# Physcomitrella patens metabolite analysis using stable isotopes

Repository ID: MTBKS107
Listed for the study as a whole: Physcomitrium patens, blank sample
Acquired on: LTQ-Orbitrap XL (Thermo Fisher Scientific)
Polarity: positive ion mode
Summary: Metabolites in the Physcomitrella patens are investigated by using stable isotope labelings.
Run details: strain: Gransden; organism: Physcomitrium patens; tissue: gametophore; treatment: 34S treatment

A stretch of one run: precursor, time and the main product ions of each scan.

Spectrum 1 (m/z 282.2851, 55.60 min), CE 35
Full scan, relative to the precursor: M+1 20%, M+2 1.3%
strong (>30%): 247.217 265.252
medium (5-30%): 109.050 134.075 135.102 163.131 177.209 184.237 191.230
weak (<5%): 211.175

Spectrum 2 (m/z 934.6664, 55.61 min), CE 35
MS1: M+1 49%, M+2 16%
strong (>30%): 575.410 593.174 772.663 867.673 916.644
medium (5-30%): 568.758 591.298 799.869 855.912 917.349

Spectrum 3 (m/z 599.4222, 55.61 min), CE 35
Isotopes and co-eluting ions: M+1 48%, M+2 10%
strong (>30%): 507.511 508.378 582.416
medium (5-30%): 221.205 222.259 247.217 392.354 520.413 564.445 581.338

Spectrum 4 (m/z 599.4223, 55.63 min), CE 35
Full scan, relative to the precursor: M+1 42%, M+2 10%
strong (>30%): 221.143 507.409 581.245
medium (5-30%): 299.250 377.348 441.242 506.779 508.324 563.457 582.409

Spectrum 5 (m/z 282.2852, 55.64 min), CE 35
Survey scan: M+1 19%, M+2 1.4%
strong (>30%): 265.229
medium (5-30%): 134.119 135.176 149.111 163.182 170.219 177.110 184.226 211.164
weak (<5%): 191.197

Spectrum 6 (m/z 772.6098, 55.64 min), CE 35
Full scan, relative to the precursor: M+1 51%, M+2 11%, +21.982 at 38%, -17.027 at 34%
strong (>30%): 313.326 337.352 520.361 575.455 593.182
medium (5-30%): 491.484 493.335 494.350 754.421 755.239

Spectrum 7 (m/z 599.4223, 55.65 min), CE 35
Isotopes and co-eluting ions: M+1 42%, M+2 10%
strong (>30%): 221.279 508.271 582.442
medium (5-30%): 207.086 222.125 493.258 507.342 520.272 564.387 581.683

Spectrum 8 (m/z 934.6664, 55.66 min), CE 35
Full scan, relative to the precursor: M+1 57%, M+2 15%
strong (>30%): 313.260 337.227 574.913 575.585 593.429 737.426 884.643 898.198 902.979 916.360

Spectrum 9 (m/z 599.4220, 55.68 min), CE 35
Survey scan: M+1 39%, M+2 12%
strong (>30%): 221.154 507.335 581.394
medium (5-30%): 299.320 365.264 391.319 508.389 563.358 580.633 582.409

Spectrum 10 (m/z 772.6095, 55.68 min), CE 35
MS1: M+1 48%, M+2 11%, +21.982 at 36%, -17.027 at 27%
strong (>30%): 313.325 337.295 492.314 575.391 592.876 754.614
medium (5-30%): 493.505 522.338 708.743 737.300

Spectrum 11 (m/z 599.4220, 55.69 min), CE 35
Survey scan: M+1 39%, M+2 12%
strong (>30%): 507.514 508.471 582.443
medium (5-30%): 221.113 222.212 365.364 442.262 490.336 520.403 564.410

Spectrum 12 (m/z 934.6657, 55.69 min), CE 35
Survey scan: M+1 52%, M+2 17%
strong (>30%): 313.275 575.521
medium (5-30%): 337.356 365.262 662.179 775.421 842.129 853.722 875.671 916.348

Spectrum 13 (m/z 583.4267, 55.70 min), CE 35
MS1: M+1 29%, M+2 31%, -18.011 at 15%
strong (>30%): 491.404 565.356
medium (5-30%): 221.064 371.363 375.432 425.394 477.424 490.778 509.357 547.416

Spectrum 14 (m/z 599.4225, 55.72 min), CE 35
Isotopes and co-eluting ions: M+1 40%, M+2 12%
strong (>30%): 221.150 507.394 581.241
medium (5-30%): 299.161 377.384 441.255 506.759 508.477 563.355 582.343

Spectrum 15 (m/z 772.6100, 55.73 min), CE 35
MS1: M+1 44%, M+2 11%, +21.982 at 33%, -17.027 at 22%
strong (>30%): 313.385 337.398 493.407 575.435 754.715
medium (5-30%): 331.082 491.566 521.391 592.976 593.667

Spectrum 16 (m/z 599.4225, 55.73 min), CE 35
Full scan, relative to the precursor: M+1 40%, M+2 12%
strong (>30%): 507.613 508.458 582.336
medium (5-30%): 221.154 222.223 377.425 392.274 442.493 520.347 564.218

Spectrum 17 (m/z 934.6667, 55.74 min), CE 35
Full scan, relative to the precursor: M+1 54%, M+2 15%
strong (>30%): 313.301 337.407 575.327 899.415 916.092 916.782
medium (5-30%): 405.372 656.988 737.232 825.841

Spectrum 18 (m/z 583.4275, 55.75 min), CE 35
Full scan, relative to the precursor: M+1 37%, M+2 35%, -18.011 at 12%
strong (>30%): 491.409 565.429
medium (5-30%): 377.261 391.150 425.340 477.361 547.556
weak (<5%): 237.281 375.315 399.373

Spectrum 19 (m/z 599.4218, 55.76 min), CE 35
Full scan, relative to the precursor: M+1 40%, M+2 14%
strong (>30%): 221.249 507.301 581.433
medium (5-30%): 299.290 391.431 441.307 508.429 563.249 580.385 582.469

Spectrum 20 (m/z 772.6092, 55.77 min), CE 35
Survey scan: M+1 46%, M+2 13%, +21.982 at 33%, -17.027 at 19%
strong (>30%): 313.227 337.334 575.470 754.659
medium (5-30%): 492.280 493.340 519.187 592.906 593.609 723.732

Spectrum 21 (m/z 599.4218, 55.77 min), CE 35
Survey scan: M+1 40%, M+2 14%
strong (>30%): 508.348 582.469
medium (5-30%): 221.117 222.108 378.229 392.375 442.510 507.292 564.199 581.551

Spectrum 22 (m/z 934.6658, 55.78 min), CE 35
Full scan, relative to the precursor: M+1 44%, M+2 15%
strong (>30%): 575.654 593.304 656.279 789.424 849.573 867.561 884.300 916.670
medium (5-30%): 652.672 842.810

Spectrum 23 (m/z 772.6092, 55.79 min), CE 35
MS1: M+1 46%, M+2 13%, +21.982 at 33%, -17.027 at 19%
strong (>30%): 495.198 519.439 576.342 594.417 611.585 669.778 755.381
medium (5-30%): 483.246 659.580 757.273

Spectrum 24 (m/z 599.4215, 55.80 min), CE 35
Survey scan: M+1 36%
strong (>30%): 221.075 507.381 581.372
medium (5-30%): 391.292 441.215 506.744 508.352 563.428 580.461 582.411

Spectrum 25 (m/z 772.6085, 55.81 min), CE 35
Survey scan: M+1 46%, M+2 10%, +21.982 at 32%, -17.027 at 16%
strong (>30%): 575.361 593.272 723.376 754.396 755.201
medium (5-30%): 337.219 518.503 521.449 522.355 687.850

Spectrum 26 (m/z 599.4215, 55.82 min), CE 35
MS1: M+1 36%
strong (>30%): 508.390 582.603
medium (5-30%): 221.171 222.198 391.347 392.459 507.200 551.112 564.461 581.766

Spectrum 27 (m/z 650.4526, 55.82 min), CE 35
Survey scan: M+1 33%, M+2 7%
strong (>30%): 184.129 591.282 593.525
medium (5-30%): 587.693 590.127 592.818 614.263 618.401 619.529 632.374

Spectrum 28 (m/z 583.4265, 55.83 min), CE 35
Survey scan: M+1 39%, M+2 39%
strong (>30%): 491.440 565.361
medium (5-30%): 221.259 425.369 477.445
weak (<5%): 209.158 261.249 364.347 385.240 445.357

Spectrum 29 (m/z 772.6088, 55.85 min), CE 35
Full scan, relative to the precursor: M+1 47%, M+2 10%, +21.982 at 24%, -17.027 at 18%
strong (>30%): 313.287 337.268 575.493 593.331
medium (5-30%): 591.472 592.590 737.427
weak (<5%): 331.202 753.527 754.486

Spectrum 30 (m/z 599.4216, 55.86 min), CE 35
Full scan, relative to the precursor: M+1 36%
strong (>30%): 221.077 507.335 581.469
medium (5-30%): 233.153 287.349 377.246 391.318 441.435 563.388 580.866

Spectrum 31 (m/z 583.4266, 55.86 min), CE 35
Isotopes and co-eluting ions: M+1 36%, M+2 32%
strong (>30%): 491.372 565.347
medium (5-30%): 209.251 221.092 375.385 377.277 399.191 425.421 445.359 477.451

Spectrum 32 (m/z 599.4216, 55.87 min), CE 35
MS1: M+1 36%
strong (>30%): 221.130 507.489 508.388 581.433 582.412
medium (5-30%): 378.375 392.391 442.270 520.141 564.463

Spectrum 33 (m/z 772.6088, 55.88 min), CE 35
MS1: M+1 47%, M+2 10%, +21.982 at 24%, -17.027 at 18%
strong (>30%): 493.470 495.261 521.354 755.535
medium (5-30%): 313.148 314.307 611.531 706.672 713.334 727.656

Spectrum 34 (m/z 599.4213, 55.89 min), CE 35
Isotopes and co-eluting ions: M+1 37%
strong (>30%): 221.208 507.447 581.390
medium (5-30%): 391.399 493.249 506.770 508.399 563.328 580.524 582.369

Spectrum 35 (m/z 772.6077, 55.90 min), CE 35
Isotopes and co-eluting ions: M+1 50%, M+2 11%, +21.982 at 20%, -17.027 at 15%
strong (>30%): 313.347 592.940
medium (5-30%): 337.307 492.868 496.797 506.459 521.174 575.563 754.564 755.409

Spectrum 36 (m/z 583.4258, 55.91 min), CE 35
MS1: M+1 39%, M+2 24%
strong (>30%): 491.367 565.351
medium (5-30%): 221.039 364.240 377.288 415.354 425.463 445.354 477.434 547.411

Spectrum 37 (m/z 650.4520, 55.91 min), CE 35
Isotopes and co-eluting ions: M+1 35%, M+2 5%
strong (>30%): 184.148 593.299
medium (5-30%): 394.216 590.321 591.343 601.420 605.205 619.481 632.099 633.051

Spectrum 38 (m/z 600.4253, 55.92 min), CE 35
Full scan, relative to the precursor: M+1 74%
strong (>30%): 221.267 507.503 508.380 582.433
medium (5-30%): 222.231 392.388 490.376 526.530 564.309 581.502

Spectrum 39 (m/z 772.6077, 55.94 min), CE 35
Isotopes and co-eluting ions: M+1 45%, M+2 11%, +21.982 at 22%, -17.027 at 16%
strong (>30%): 313.315 337.306 575.431 592.946
medium (5-30%): 263.284 591.941 593.557 737.338 753.751 754.709

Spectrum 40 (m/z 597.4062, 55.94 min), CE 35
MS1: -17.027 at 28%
strong (>30%): 221.126 507.380 581.363
medium (5-30%): 203.117 209.232 299.293 365.421 391.467 441.477 563.447

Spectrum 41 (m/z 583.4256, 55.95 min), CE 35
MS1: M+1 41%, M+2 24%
strong (>30%): 491.343 565.393
medium (5-30%): 221.218 235.179 299.160 415.221 425.284 443.358 445.418 547.388

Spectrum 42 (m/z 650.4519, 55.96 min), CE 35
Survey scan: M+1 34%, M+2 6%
strong (>30%): 184.129 593.377
medium (5-30%): 377.361 587.162 591.359 601.424 619.424 631.664 632.418 633.354

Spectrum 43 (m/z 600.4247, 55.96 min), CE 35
strong (>30%): 507.393 508.374 581.689 582.459
medium (5-30%): 221.125 222.221 352.182 442.367 513.350 564.399

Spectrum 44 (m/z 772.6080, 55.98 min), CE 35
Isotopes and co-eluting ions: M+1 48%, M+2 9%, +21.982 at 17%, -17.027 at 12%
strong (>30%): 313.288 337.344 575.382 593.298
medium (5-30%): 263.279 591.828 592.618 737.447 753.504 755.263

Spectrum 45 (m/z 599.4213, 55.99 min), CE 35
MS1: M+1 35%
strong (>30%): 221.156 507.479 581.511
medium (5-30%): 391.235 401.375 419.321 441.245 489.430 506.836 563.459

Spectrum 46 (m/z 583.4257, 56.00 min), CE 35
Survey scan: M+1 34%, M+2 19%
strong (>30%): 491.381 565.333
medium (5-30%): 221.206 377.322 385.336 425.402 443.327 445.406 477.478 547.435

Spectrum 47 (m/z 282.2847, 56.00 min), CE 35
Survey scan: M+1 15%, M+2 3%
strong (>30%): 247.232 265.241
medium (5-30%): 134.072 135.160 149.198 163.153 177.230 184.224 211.156
weak (<5%): 170.146

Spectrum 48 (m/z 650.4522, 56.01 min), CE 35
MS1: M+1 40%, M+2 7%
strong (>30%): 184.154
medium (5-30%): 587.372 590.402 591.216 592.201 593.337 601.483 619.388 632.463 633.424

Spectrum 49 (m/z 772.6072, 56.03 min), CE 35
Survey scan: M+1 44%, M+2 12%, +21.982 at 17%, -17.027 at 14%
strong (>30%): 313.228 337.371 575.495 593.131
medium (5-30%): 574.883 591.542 592.209 737.306 754.787
weak (<5%): 753.711

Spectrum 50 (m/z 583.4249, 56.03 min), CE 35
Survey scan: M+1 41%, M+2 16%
strong (>30%): 491.388 565.361
medium (5-30%): 209.172 221.206 247.267 275.240 364.253 415.365 445.384 477.352

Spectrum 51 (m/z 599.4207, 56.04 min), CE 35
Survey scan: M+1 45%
strong (>30%): 221.151 507.365 581.418
medium (5-30%): 391.466 427.377 441.315 493.397 563.558 580.812 582.244

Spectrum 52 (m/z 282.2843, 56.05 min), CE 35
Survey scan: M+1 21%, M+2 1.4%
strong (>30%): 247.224 265.229
medium (5-30%): 134.106 135.170 198.224
weak (<5%): 109.116 142.177 151.068 170.211 211.245

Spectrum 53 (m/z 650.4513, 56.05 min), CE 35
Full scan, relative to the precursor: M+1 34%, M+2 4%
strong (>30%): 184.125
medium (5-30%): 590.139 591.305 593.378 601.401 615.449 619.569 631.568 632.357 633.422

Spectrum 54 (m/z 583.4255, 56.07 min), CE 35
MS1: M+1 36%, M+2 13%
strong (>30%): 491.414 565.253
medium (5-30%): 221.156 415.239 445.328 477.346 490.784 492.542 566.388 581.593

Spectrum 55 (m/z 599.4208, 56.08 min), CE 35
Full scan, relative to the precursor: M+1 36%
strong (>30%): 507.362 581.400
medium (5-30%): 221.225 299.169 441.432 563.390 580.732
weak (<5%): 203.214 277.270 489.381

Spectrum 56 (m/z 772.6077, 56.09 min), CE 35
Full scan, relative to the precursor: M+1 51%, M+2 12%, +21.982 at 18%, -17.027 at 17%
strong (>30%): 337.384 575.639 592.775 593.410 737.559 754.534
medium (5-30%): 519.273 521.363 528.617 712.623

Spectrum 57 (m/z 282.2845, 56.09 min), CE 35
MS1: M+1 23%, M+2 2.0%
strong (>30%): 247.228 265.190
medium (5-30%): 134.080 135.142 149.061 163.136 198.239 210.210 211.215 212.177

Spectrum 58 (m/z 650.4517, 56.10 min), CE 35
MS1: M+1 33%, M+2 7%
strong (>30%): 184.133 593.194
medium (5-30%): 394.395 590.253 591.232 601.324 615.539 619.433 632.486 633.401

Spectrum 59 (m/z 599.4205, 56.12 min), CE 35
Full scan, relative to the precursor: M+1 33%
strong (>30%): 221.078 506.855 507.494 581.366
medium (5-30%): 391.328 441.276 508.498 563.280 580.619 582.367

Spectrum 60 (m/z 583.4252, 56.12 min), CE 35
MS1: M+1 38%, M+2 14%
strong (>30%): 491.454 565.435
medium (5-30%): 209.175 221.251 247.205 385.400 415.322 445.323 507.342 541.445
